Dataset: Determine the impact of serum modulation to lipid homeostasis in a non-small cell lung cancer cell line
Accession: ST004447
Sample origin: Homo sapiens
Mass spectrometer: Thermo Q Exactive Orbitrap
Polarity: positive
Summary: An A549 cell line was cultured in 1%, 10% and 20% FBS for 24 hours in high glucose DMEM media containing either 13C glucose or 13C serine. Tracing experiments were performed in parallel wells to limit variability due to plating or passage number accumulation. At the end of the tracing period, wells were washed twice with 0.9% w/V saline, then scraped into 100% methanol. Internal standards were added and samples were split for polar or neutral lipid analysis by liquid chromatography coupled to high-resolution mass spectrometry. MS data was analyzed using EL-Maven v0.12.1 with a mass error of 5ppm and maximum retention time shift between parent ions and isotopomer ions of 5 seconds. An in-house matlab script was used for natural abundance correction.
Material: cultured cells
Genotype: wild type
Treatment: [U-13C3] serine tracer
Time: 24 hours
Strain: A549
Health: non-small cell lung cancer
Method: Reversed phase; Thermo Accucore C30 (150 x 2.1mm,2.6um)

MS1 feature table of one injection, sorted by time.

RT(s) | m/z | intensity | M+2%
1025 | 1026.319 | 1.1e5 | 87
1026 | 798.278 | 2.1e5 | -
1027 | 709.557 | 1.8e5 | -
1027 | 776.296 | 1.5e5 | -
1027 | 519.513 | 1.4e5 | -
1027 | 840.573 | 2.7e5 | -
1028 | 512.416 | 9.3e4 | -
1028 | 470.259 | 9.2e4 | -
1029 | 708.553 | 4.8e5 | -
1029 | 768.553 | 5.2e5 | -
1029 | 818.278 | 3.9e5 | 46
1029 | 766.559 | 1.2e5 | -
1030 | 882.600 | 2.5e5 | 26
1030 | 652.448 | 1.5e5 | -
1030 | 686.509 | 1.1e5 | -
1030 | 566.587 | 1.0e5 | -
1030 | 708.495 | 8.4e4 | -
1031 | 538.555 | 4.5e5 | -
1031 | 607.390 | 3.8e5 | -
1031 | 521.529 | 2.9e5 | -
1031 | 624.417 | 2.3e5 | -
1031 | 760.487 | 1.6e5 | 61
1031 | 831.553 | 1.3e5 | -
1031 | 597.486 | 1.0e5 | -
1031 | 716.513 | 8.4e4 | -
1031 | 722.567 | 3.3e5 | -
1032 | 836.590 | 1.7e5 | -
1032 | 543.511 | 8.8e4 | -
1032 | 688.527 | 2.6e5 | -
1032 | 608.597 | 2.0e5 | -
1032 | 591.571 | 1.0e5 | -
1033 | 580.576 | 9.7e4 | -
1034 | 466.534 | 5.7e5 | -
1034 | 573.521 | 1.5e5 | -
1035 | 568.565 | 2.9e5 | -
1035 | 596.598 | 1.2e5 | -
1035 | 551.539 | 1.2e5 | -
1035 | 623.503 | 1.0e5 | -
1035 | 638.607 | 1.2e5 | -
1035 | 845.588 | 8.6e4 | -
1036 | 792.574 | 2.8e5 | -
1036 | 786.503 | 2.8e5 | 41
1036 | 808.486 | 1.1e5 | -
1036 | 322.174 | 9.2e4 | -
1036 | 219.195 | 8.1e4 | -
1036 | 339.289 | 1.0e5 | -
1036 | 626.571 | 8.3e4 | -
1037 | 750.563 | 1.8e5 | -
1038 | 693.581 | 1.1e5 | -
1038 | 696.496 | 3.6e5 | -
1038 | 702.506 | 1.4e5 | -
1039 | 708.511 | 1.6e5 | -
1039 | 223.096 | 9.1e4 | -
1039 | 499.366 | 8.6e4 | -
1040 | 261.087 | 3.0e5 | -
1040 | 691.573 | 2.3e5 | -
1040 | 712.524 | 1.5e5 | -
1040 | 540.503 | 1.5e5 | -
1040 | 285.184 | 1.1e5 | -
1040 | 342.107 | 1.0e5 | -
1040 | 768.493 | 9.3e4 | -
1041 | 236.112 | 3.2e5 | -
1041 | 793.577 | 1.3e5 | -
1041 | 343.105 | 9.0e4 | -
1041 | 849.632 | 8.7e4 | -
1041 | 241.101 | 8.4e4 | -
1041 | 904.589 | 8.2e4 | -
1041 | 740.557 | 4.4e5 | -
1041 | 736.585 | 1.6e5 | -
1041 | 748.584 | 1.5e5 | -
1041 | 760.584 | 8.7e4 | -
1041 | 1164.283 | 8.4e4 | -
1042 | 834.217 | 4.7e5 | 58
1042 | 783.513 | 4.4e5 | 27
1042 | 766.059 | 1.3e5 | -
1042 | 791.591 | 1.3e5 | -
1042 | 695.629 | 1.2e5 | -
1042 | 692.578 | 1.1e5 | -
1042 | 541.290 | 1.1e5 | -
1042 | 333.299 | 1.1e5 | -
1042 | 738.541 | 9.3e4 | -
1042 | 607.456 | 9.2e4 | -
1042 | 729.567 | 3.6e5 | -
1042 | 844.523 | 3.3e5 | -
1042 | 1009.826 | 2.6e5 | -
1042 | 1078.345 | 2.3e5 | -
1042 | 454.336 | 1.8e5 | -
1042 | 816.550 | 9.8e4 | -
1043 | 793.541 | 5.3e5 | 35
1043 | 1076.838 | 3.6e5 | -
1043 | 1065.847 | 2.5e5 | -
1043 | 810.532 | 2.1e5 | -
1043 | 777.052 | 1.9e5 | -
1043 | 240.109 | 1.8e5 | -
1043 | 941.671 | 1.6e5 | -
1043 | 343.294 | 1.5e5 | -
1043 | 722.568 | 1.4e5 | -
1043 | 679.545 | 1.2e5 | -
1043 | 594.160 | 1.1e5 | -
1043 | 429.371 | 1.1e5 | -
